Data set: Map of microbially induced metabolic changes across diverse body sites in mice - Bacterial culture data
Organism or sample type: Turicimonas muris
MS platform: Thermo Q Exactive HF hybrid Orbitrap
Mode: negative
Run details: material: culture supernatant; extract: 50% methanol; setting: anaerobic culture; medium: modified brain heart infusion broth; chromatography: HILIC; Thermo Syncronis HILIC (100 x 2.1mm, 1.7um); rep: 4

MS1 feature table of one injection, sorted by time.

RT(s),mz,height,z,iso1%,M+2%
298,600.247,2.0e4,1,43,-
298,207.050,1.6e4,-,-,-
298,278.827,1.4e4,-,-,-
298,248.843,1.2e4,-,-,-
298,413.181,1.2e4,-,-,-
298,343.890,1.0e4,-,-,-
298,117.919,1.0e4,-,-,-
298,125.046,9.7e3,-,-,-
298,317.134,9.6e3,-,-,-
298,322.935,9.0e3,-,-,-
298,117.030,9.0e3,-,-,-
298,374.129,8.3e3,-,-,-
298,340.150,8.2e3,-,-,-
299,255.821,5.1e4,-,-,-
299,406.142,3.2e4,1,17,-
299,508.275,1.8e4,-,-,-
299,345.129,1.1e4,-,-,-
299,146.045,8.0e4,-,-,-
299,352.088,4.1e4,1,14,-
299,303.049,3.2e4,-,-,-
299,159.869,2.9e4,-,-,-
299,396.114,2.8e4,-,-,-
299,330.068,2.2e4,-,-,-
299,135.031,1.8e4,-,-,-
299,268.069,1.5e4,-,-,-
299,305.046,9.7e3,-,-,-
300,335.059,6.0e4,1,12,-
300,348.131,2.4e4,-,-,-
300,745.354,2.4e4,1,43,-
300,447.135,2.1e4,-,-,-
300,397.171,1.7e4,-,-,-
300,259.815,1.5e4,-,-,-
300,413.002,1.2e4,-,-,-
300,209.066,1.1e4,-,-,-
300,461.181,8.1e3,-,-,-
300,325.030,7.7e3,-,-,-
301,249.807,5.2e4,-,-,-
301,241.082,4.6e4,-,-,-
301,373.123,3.6e4,-,-,-
301,319.095,2.4e4,-,-,-
301,246.061,2.2e4,-,-,-
301,456.179,1.8e4,-,-,-
301,153.868,1.1e4,-,-,-
301,280.824,9.7e3,-,-,-
301,226.082,7.9e3,-,-,-
301,427.197,7.8e3,-,-,-
301,350.129,7.8e3,-,-,-
302,275.087,7.6e3,-,-,-
302,223.071,3.5e4,-,-,-
302,180.066,2.7e4,-,-,-
303,192.839,7.7e3,-,-,-
304,336.119,5.9e4,1,17,-
304,326.090,1.9e4,-,-,-
304,411.223,1.4e4,-,-,-
304,334.116,1.4e4,-,-,-
304,171.830,1.3e4,-,-,-
304,353.109,1.2e4,-,-,-
304,375.129,1.1e4,-,-,-
305,167.836,5.2e4,-,-,-
305,283.067,5.0e4,1,15,-
305,169.833,4.5e4,-,-,-
305,346.139,3.1e4,1,18,-
305,169.834,1.9e4,-,-,-
305,361.135,1.0e4,-,-,-
305,336.857,7.7e3,-,-,-
305,171.831,1.9e4,-,-,-
305,381.084,1.2e4,-,-,-
305,582.312,1.0e4,-,-,-
305,383.155,8.3e3,-,-,-
305,201.039,8.3e3,-,-,-
305,181.050,8.1e3,-,-,-
306,170.056,7.4e4,-,-,-
306,187.024,2.8e4,-,-,-
307,184.072,5.9e4,-,-,-
307,228.098,5.2e4,1,9,-
307,455.213,1.7e4,-,-,-
307,190.842,1.4e4,-,-,-
307,397.207,1.3e4,-,-,-
308,84.990,6.9e4,-,-,-
308,230.066,1.3e4,-,-,-
308,136.909,2.2e4,-,-,-
308,174.040,2.2e4,-,-,-
308,115.020,1.1e4,-,-,-
308,324.155,9.7e3,-,-,-
308,127.928,9.3e3,-,-,-
309,360.118,2.0e4,-,-,-
310,343.089,4.9e4,-,-,-
310,390.165,2.0e4,-,-,-
310,445.153,1.9e4,-,-,-
310,311.079,1.6e4,-,-,-
310,153.000,1.4e4,-,-,-
310,338.098,1.2e4,-,-,-
310,441.233,1.1e4,-,-,-
310,421.032,9.4e3,-,-,-
310,190.017,5.0e4,-,-,-
310,142.050,3.8e4,-,-,-
310,159.029,3.4e4,-,-,-
310,218.066,3.2e4,-,-,-
310,562.247,3.0e4,1,31,-
310,260.022,2.8e4,-,-,-
